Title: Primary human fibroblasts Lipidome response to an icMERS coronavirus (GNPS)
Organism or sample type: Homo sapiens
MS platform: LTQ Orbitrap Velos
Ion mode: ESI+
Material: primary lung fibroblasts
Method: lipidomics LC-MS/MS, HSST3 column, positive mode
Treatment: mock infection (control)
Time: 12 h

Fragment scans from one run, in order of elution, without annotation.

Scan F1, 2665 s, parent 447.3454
85.0893,18 141.0775,78 149.1187,5 167.0065,5 289.1364,93 307.2333,100 429.5232,2 431.1113,7

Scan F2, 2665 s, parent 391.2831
113.0608,25 148.9701,77 166.9738,17 251.0961,3 261.1943,17 279.1107,100 335.3689,5 373.2822,14

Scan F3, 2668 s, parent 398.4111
199.1553,11 268.2093,5 281.2499,4 299.1566,78 300.0448,6 311.3746,3 324.2327,5 338.3076,13 340.2388,5 342.3451,9 351.3561,6 356.4411,4 362.4140,6 363.3080,7 369.3990,3 380.4261,100 381.3692,67 389.8468,3

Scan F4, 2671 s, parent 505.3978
193.1765,6 211.0826,6 235.1860,7 281.1422,6 283.1580,35 332.3519,10 343.3998,6 439.3594,7 445.4408,26 447.5192,14 449.4070,8 459.3962,14 469.4713,11 475.5264,9 486.3072,8 487.5224,100 496.9880,13 498.1620,7

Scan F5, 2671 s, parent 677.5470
184.0734,100 185.0770,29 186.0777,13

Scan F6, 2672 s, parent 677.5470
184.0697,100 185.0630,33 186.0314,16 555.4675,6 617.6050,3 621.4542,7 659.6441,24

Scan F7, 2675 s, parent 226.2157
122.9856,3 126.0432,2 128.1449,3 141.1600,15 147.0199,4 152.1823,2 165.2076,4 166.1370,59 167.2165,100 168.0822,5 180.1850,3 184.2372,5 190.2228,4 208.2208,33 209.1783,13

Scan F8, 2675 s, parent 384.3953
323.3308,30 338.3438,5 354.3700,2 356.3571,8 366.3728,100 367.3571,9

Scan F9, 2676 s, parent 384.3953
254.2828,2 282.2715,2 300.3695,2 323.3459,20 324.2861,2 349.2900,2 366.4288,100 367.3227,24

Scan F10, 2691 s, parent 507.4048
225.1097,4 253.1451,6 307.3227,3 337.3597,6 357.2662,4 409.4058,5 419.3648,3 422.7027,3 433.3593,4 447.3882,13 448.4282,12 449.4927,6 451.3878,3 469.5265,3 471.4713,11 489.5146,100 490.5490,8 499.0303,4

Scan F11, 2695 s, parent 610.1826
149.0450,16 167.0555,5 221.0843,24 225.0429,3 239.0949,16 266.9992,3 281.0513,12 285.0098,27 299.0620,23 344.9769,5 355.0702,100 400.9850,10 415.0369,9 418.9957,7 489.0556,2

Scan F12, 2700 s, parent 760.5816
183.9925,100 184.8235,4 281.0024,24 281.9978,9 282.9974,14 341.1171,4 355.1403,5 357.2067,5 429.1551,6 431.0913,13 503.1471,9 504.2658,14 505.1715,25 575.6797,24 619.5785,5 701.6195,8 742.6427,11 743.6367,9

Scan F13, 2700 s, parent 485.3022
95.0857,45 101.9069,44 109.1014,73 132.1057,37 149.0600,61 171.1686,33 171.1788,32 187.1116,45 201.1261,45 209.0800,39 221.1124,43 290.9650,36 365.2735,100 367.2155,36 383.2849,54 448.3029,38 450.4678,48 466.4966,77

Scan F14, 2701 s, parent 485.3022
229.1516,8 297.1165,9 349.6620,8 359.3006,11 379.3539,8 401.3915,12 411.3627,8 424.8001,9 425.4159,51 426.4461,12 427.4927,18 429.3241,11 448.4038,8 449.4469,21 466.5228,35 467.4695,100 468.5162,63 476.9144,15

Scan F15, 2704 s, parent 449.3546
85.0943,27 99.0884,23 100.1276,15 141.0899,99 142.1183,82 143.1791,23 289.2210,45 290.2122,86 291.1882,91 307.3042,15 308.2280,61 309.2256,73 389.3474,8 391.4648,23 413.4774,15 430.5178,8 431.4657,100 433.2373,13

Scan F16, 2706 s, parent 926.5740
287.0860,31 314.3324,24 586.9794,28 596.2424,36 613.8678,47 614.4762,40 666.6010,37 776.6979,82 828.7078,24 839.7153,29 841.6367,89 842.7438,24 845.9828,28 868.7980,46 890.9180,27 894.8535,33 908.6219,100 909.7645,45

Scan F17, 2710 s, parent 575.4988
135.1800,7 163.1325,6 219.2651,7 263.2762,13 265.2741,30 319.3351,23 321.3694,11 339.3835,30 351.3389,23 421.4816,41 463.4960,100 464.5060,11 503.5844,9 515.5355,12 517.6301,6 557.5961,31 558.6810,7 560.6575,5

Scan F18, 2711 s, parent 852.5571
184.0258,20 306.1141,3 524.6111,4 563.5474,3 584.1371,3 610.4147,4 667.6978,8 765.5186,100 766.5519,13 792.7340,4 793.6512,9 794.6776,4 809.5781,4 816.5529,6 820.5709,3 824.8505,3 834.6608,20 835.6456,6

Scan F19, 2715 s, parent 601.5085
203.1896,5 270.3364,5 271.3302,4 313.3396,54 314.3360,100 315.3492,59 344.3700,3 369.4150,5 470.2626,5 525.7131,3 527.6381,3 541.4571,5 543.5438,6 545.5747,4 565.4619,3 583.5729,30 584.6121,14 593.0755,8

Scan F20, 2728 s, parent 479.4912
140.1025,100 141.1570,5 151.1446,3 325.3295,3 417.4621,4 419.3930,11 420.4193,5 421.4149,8 422.4507,3 423.5211,4 433.5197,29 434.4714,7 435.5223,4 443.4373,6 448.6964,6 461.4623,88 462.4945,25 463.4705,5

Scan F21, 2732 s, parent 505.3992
193.0424,36 281.0337,54 283.3163,65 294.3633,63 307.2541,100 345.2695,35 357.2272,43 359.1821,28 401.2791,69 403.4506,28 431.7442,38 437.1008,36 442.5242,43 445.5390,97 447.4875,35 475.3565,39 488.5244,47 497.2425,28

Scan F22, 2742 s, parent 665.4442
419.4367,13 535.4781,11 541.5370,54 571.3552,13 577.5281,20 589.5048,16 591.4885,17 605.6002,38 607.5535,75 609.5011,80 619.3453,11 620.4844,11 630.1048,12 630.7701,27 631.6597,11 633.6488,12 647.7016,100 648.5643,22

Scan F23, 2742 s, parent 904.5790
102.0895,2 169.9530,2 184.0715,3 260.7231,2 268.9807,4 286.9902,100 287.9937,18 305.0008,6 412.8467,2 811.6956,2

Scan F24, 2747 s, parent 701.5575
184.0203,100 641.4946,10 642.5217,16 683.6318,21 684.6291,2

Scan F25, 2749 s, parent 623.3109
249.2746,5 267.2604,49 313.3342,2 322.0406,35 563.5097,4 565.3838,4 567.4883,16 604.2311,3 605.6898,44 606.3474,100 615.0095,2

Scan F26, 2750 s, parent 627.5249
203.2254,3 269.3062,5 270.3148,6 271.2871,2 314.3843,100 339.3329,42 340.3424,83 341.3456,61 344.4097,2 469.4273,2 553.5895,2 569.6081,2 571.7003,4 609.5221,11 610.5516,2

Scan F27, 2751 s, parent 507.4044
137.1490,2 225.0368,4 351.3289,3 361.4100,3 425.2633,2 433.4140,2 445.5374,3 447.4907,15 448.5166,17 449.4882,6 451.4280,4 461.3655,10 466.0639,3 471.4266,6 475.4542,5 477.3610,4 489.4922,100 490.4995,8

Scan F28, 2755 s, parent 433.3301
98.9843,100 109.1012,2 118.1228,3 123.1168,2 149.0233,8 149.0594,3 208.9530,25 210.9500,32 212.9467,4 320.9195,6 322.9162,5

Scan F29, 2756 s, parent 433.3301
85.1040,13 99.0876,11 127.0423,38 141.0982,36 149.0431,22 208.9851,9 275.1754,60 289.2448,52 293.3593,20 307.3102,13 319.1176,15 320.9960,100 322.9567,69 345.1129,10 375.4295,8 377.4403,8 415.4345,47 416.3378,12

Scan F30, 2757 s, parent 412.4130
111.1342,3 123.0802,7 167.1209,8 191.2029,5 255.2473,3 301.1478,15 352.4064,4 353.2662,5 354.3058,3 359.4271,9 366.4205,3 368.4512,5 370.3982,6 376.2448,5 377.3893,100 382.4551,4 394.4614,93 395.3602,42

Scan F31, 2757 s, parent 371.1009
97.1007,4 106.9015,5 133.0856,4 185.1329,7 203.1439,4 240.0291,3 246.0296,4 266.9965,8 268.9755,4 282.3165,18 283.3192,5 285.0095,100 299.0603,6 300.3256,51 301.3287,7 352.3931,9 355.0693,99 361.2498,14

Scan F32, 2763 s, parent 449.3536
85.0141,15 86.1091,9 99.0742,21 141.0645,80 142.0877,62 143.0925,14 149.0534,4 151.0707,4 289.1227,51 290.1674,98 291.1453,100 307.2674,8 308.2802,22 309.2099,27 391.4123,8 413.4741,3 431.4516,52 433.2053,4

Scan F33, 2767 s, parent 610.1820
149.0450,17 167.0555,5 184.0735,5 221.0843,26 225.0428,3 239.0949,17 266.9992,3 281.0514,13 285.0098,29 299.0620,21 344.9767,5 355.0702,100 400.9850,10 415.0367,10 418.9958,8 489.0549,2

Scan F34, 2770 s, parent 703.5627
184.0484,100 185.0467,28 186.0369,11 684.7084,3 685.6769,19

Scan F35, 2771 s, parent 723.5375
146.9818,14 184.0733,2 500.4830,3 518.4929,3 540.4754,100 664.4677,40 723.5405,4

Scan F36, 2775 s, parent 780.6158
184.0734,54 185.0771,9 186.0778,4 199.1692,4 227.2006,98 255.2319,100 283.2635,4

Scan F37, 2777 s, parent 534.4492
239.1840,5 340.1920,5 369.3700,6 402.4215,5 403.2779,7 446.5296,8 447.4310,30 472.5283,4 474.4448,12 475.5128,5 476.3923,13 477.7111,6 479.5204,19 488.3364,6 498.6542,5 502.6707,5 516.5317,100 517.4111,25

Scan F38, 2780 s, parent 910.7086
283.0887,4 285.1239,4 339.3404,4 369.2982,12 627.5369,3 629.6054,4 649.6321,15 650.6757,11 651.6162,100 652.6228,10 810.3202,4 851.6616,4 852.8002,4 853.9126,4 867.9819,4 875.5813,4 876.7787,4 893.6049,22

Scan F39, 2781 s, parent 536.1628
147.0655,3 149.0450,50 167.0555,16 221.0842,10 223.0637,10 225.0430,3 239.0949,6 281.0514,57 299.0620,100 326.9668,4 341.0184,7 344.9766,23 355.0692,2 359.0287,15 415.0368,35

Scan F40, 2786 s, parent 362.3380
101.0605,4 111.0804,2 113.0596,4 123.1169,3 141.9175,3 146.9585,3 362.3397,100

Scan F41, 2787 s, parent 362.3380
97.1172,5 99.0821,6 123.1296,6 138.1608,7 181.1325,7 225.2003,5 229.1851,7 230.1865,5 249.2777,5 270.1606,7 299.2543,5 304.3365,6 307.2169,5 316.2600,6 320.2532,5 327.2742,10 344.3251,65 345.2694,100

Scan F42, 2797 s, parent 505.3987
177.2184,6 181.0341,5 213.1751,5 248.2097,8 265.3139,5 277.1120,8 299.1759,6 367.3961,7 373.4331,5 407.3858,10 415.4728,7 417.6950,5 445.7129,8 447.3437,17 469.5225,8 487.4178,100 488.7538,12 496.9991,31

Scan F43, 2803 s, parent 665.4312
146.9816,21 149.0600,7 184.0723,4 207.1370,3 363.1751,3 419.3999,11 479.2319,7 495.2667,3 497.2428,15 501.4866,4 533.4664,6 535.2966,18 540.4731,13 541.4772,100 553.3042,11 591.3593,33 609.3643,6 647.4217,40

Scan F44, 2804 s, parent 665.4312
540.5601,4 541.5574,7 553.4286,3 591.5354,11 609.4423,35 647.5579,100 648.4957,3

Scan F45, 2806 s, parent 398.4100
199.0756,7 267.1113,4 299.1557,41 300.1901,3 321.1197,3 323.2957,3 338.4165,18 342.3082,4 354.0307,3 356.4095,33 357.2936,3 363.3770,7 368.4312,15 370.3854,7 371.3120,3 380.4012,100 381.3242,28 382.3082,3

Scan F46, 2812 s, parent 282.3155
109.1116,2 114.1453,2 139.0526,3 142.1807,4 149.1410,3 163.1794,3 165.1047,3 170.1924,4 208.1719,3 212.1635,9 219.1871,2 224.2095,3 240.2994,9 246.2234,4 247.2903,40 264.2553,25 265.2495,100 266.0797,2

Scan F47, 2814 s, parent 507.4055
123.1502,2 225.1500,7 253.0911,2 379.3186,2 407.6934,2 419.4451,3 433.4437,5 447.4019,6 448.3978,7 451.3661,4 462.5482,3 471.5596,8 477.4924,5 489.4969,100 490.4265,10 498.9594,4

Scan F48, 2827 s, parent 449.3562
85.0966,12 99.1228,16 100.1335,7 141.0883,57 142.1298,43 149.1088,5 151.0950,4 289.1588,34 290.2037,85 291.1941,100 307.3072,7 308.2269,16 309.2472,24 389.3221,6 391.3759,11 430.3697,11 431.4872,59 433.2444,5

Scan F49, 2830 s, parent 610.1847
149.0448,43 167.0555,14 221.0842,48 225.0427,7 239.0948,31 266.9990,11 268.9786,4 281.0512,26 285.0096,100 299.0618,46 326.9652,3 339.0386,3 344.9763,16 355.0699,82 359.0292,3 400.9847,25 415.0364,7 418.9953,18

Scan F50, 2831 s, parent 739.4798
162.9557,10 184.0733,100 185.0769,13 556.4440,2 680.4423,5

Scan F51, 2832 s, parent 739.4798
184.0181,18 185.0403,3 255.2013,3 503.4064,4 556.5145,5 679.4512,2 680.5443,100 721.0093,3 721.8300,5

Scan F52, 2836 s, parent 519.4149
255.1242,3 281.1143,5 418.4314,15 419.3597,7 446.4983,5 459.3009,11 460.2455,6 461.3932,11 463.2868,46 465.5584,4 473.5105,6 474.4708,85 475.3562,7 483.4999,16 487.5566,7 501.4772,100 502.5611,12 503.3199,9

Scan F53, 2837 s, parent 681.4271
184.0733,31 185.0769,12 186.0778,9 439.2028,4 457.1776,11 479.2347,4 481.2133,12 495.2673,10 513.2401,100 535.2975,18 537.2762,28 540.4757,7 569.3025,72 591.3596,22 593.3401,18 625.3649,19 647.4227,17 681.4269,5

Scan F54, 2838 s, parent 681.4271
569.3811,15 591.4639,3 625.4391,100 626.2448,3 647.5303,12

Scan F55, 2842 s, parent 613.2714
221.2642,2 239.2191,33 327.3213,12 340.0243,24 355.1111,4 356.1300,8 357.0822,11 358.0861,11 594.6633,6 596.1766,100 596.8795,4

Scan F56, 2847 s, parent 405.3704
167.0527,4 293.2326,100 294.1565,7 387.3120,17 388.3490,2

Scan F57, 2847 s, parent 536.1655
147.0656,2 149.0449,39 167.0554,13 221.0842,9 223.0634,9 239.0949,6 281.0512,61 297.0825,3 299.0619,100 326.9653,2 341.0178,8 344.9763,11 359.0287,16 415.0366,56 503.1072,12

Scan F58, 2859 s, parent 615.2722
239.2209,20 340.1442,5 341.1205,6 342.0721,8 595.6995,3 597.4788,23 598.3389,100

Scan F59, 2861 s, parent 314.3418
283.3716,9 296.3445,100 297.1552,8

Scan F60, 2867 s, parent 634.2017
322.3895,4 450.9757,19 491.3625,5 532.1532,8 532.9656,5 545.7703,3 546.5905,4 552.7990,3 571.6330,4 573.7417,11 574.6039,7 575.6339,5 577.5317,6 588.7640,3 599.6100,4 615.6399,18 616.6519,42 617.4954,100

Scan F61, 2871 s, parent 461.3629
85.1188,29 97.1291,2 99.0856,33 113.0917,3 141.0983,77 149.0695,7 155.0578,46 167.0379,3 289.1232,100 303.1361,78 307.1904,55 321.2307,51 443.5070,6

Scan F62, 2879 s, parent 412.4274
165.1251,6 167.1850,6 191.2102,4 299.3385,4 300.3422,5 301.2647,34 325.3151,8 327.6688,6 349.3979,7 351.8252,5 353.2935,6 354.2423,6 367.4133,5 370.3269,7 376.4340,6 384.2731,7 394.4702,100 395.3962,79

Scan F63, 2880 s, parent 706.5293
184.0733,100 185.0770,25 186.0777,11 706.5227,3

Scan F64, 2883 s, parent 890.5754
267.2203,7 548.6617,6 623.7601,18 624.6830,100 672.5667,7 726.5812,12 750.7166,7 760.9065,8 803.6740,31 805.7073,24 808.7227,7 816.6722,8 818.6637,6 827.5476,9 831.8334,12 858.8883,49 872.8226,33 873.7551,8

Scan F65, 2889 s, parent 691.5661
184.0734,100 185.0771,28 186.0778,13

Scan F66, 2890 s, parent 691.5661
184.0409,100 185.0354,34 186.0118,15 567.4927,4 631.5583,2 633.5620,2 673.6580,24

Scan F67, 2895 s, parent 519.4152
151.0908,5 281.1671,8 349.4329,3 357.4245,3 363.4363,4 387.1900,4 445.4467,6 457.4901,4 459.4483,8 461.4415,10 473.5478,4 474.5525,6 487.5606,5 489.4734,3 501.5168,100 502.5501,9 503.2595,7 510.7482,4

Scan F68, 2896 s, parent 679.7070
184.0733,100 185.0770,17 340.3574,11

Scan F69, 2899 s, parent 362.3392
163.1853,12 215.2708,9 231.8331,16 244.2380,9 251.0683,7 252.1219,8 285.1949,7 289.2524,7 299.1676,8 302.1931,14 307.1049,31 317.3079,8 318.1474,7 320.3871,8 326.3673,12 327.3464,29 344.2794,73 345.2675,100

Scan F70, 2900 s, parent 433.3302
95.0856,2 98.9843,100 109.1013,3 123.1169,4 149.0234,3 208.9530,16 210.9499,19 212.9461,3 320.9209,2

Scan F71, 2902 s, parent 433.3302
85.0863,16 127.0708,44 141.1113,45 149.1251,16 209.0045,9 211.0198,8 275.1567,75 289.1472,59 293.2061,17 307.3142,18 319.0427,11 320.3159,7 320.9838,100 322.0490,6 322.9762,75 397.3142,7 415.4291,67 416.3346,17

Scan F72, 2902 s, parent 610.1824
149.0449,16 167.0554,5 221.0842,25 225.0426,2 239.0947,16 266.9983,3 281.0511,11 285.0096,28 299.0618,21 344.9762,5 355.0699,100 400.9847,10 415.0366,10 418.9954,7 489.0553,3

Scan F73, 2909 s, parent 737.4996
95.0855,2 106.9061,2 109.1023,3 171.1380,5 184.0732,100 185.0766,12 255.2307,4 311.2922,4 312.2967,4 355.2707,2 596.4760,21 665.7784,2 737.5074,3

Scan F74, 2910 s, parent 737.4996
183.9694,12 185.0528,3 255.2940,2 311.2943,2 312.2861,3 552.6397,2 595.8400,13 596.5502,100 597.5768,3 639.6880,3 661.6240,3 677.5164,4 678.7266,5 679.5165,5 718.7996,3 719.6871,11 720.6250,3
